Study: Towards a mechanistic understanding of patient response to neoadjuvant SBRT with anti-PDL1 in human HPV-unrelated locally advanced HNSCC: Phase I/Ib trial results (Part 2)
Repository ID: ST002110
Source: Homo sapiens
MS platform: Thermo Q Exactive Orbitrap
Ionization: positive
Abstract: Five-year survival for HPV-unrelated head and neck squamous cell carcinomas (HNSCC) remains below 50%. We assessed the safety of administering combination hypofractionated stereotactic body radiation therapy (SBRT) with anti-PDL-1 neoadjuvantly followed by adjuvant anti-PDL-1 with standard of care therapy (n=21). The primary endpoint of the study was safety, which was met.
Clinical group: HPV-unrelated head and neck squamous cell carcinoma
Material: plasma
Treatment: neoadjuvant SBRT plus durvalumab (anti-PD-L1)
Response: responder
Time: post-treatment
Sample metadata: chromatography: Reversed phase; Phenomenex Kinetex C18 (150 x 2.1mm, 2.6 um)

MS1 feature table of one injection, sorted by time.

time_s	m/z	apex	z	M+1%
107	141.091	2.2e5	-	-
107	171.138	2.0e5	-	-
107	299.045	1.9e5	-	-
107	330.227	1.5e5	-	-
107	376.096	4.7e5	-	-
107	959.551	3.9e5	-	-
107	180.065	2.2e5	-	-
107	959.273	1.8e5	-	-
108	966.442	3.1e5	-	-
108	237.169	2.4e5	-	-
108	966.607	1.5e5	-	-
108	363.237	1.5e5	-	-
108	132.035	1.2e5	-	-
108	93.037	1.0e5	-	-
108	281.196	3.2e5	-	-
108	342.248	2.8e5	-	-
108	430.170	2.6e5	-	-
108	257.167	1.9e5	-	-
108	225.088	1.9e5	-	-
108	416.191	1.8e5	-	-
108	160.984	1.3e5	-	-
108	152.071	1.2e5	-	-
108	158.003	1.0e5	-	-
108	524.671	4.2e5	2	65
108	211.144	4.1e5	-	-
108	386.274	2.2e5	-	-
108	151.099	2.0e5	-	-
108	140.996	1.7e5	-	-
108	176.953	1.5e5	-	-
108	144.957	1.3e5	-	-
108	90.526	8.9e4	-	-
108	273.131	8.5e4	-	-
108	317.157	8.0e4	-	-
109	330.127	4.0e5	-	-
109	201.112	2.4e5	-	-
109	356.227	1.7e5	-	-
109	430.300	1.6e5	-	-
109	204.123	1.5e5	-	-
109	207.101	1.4e5	-	-
109	241.104	1.4e5	-	-
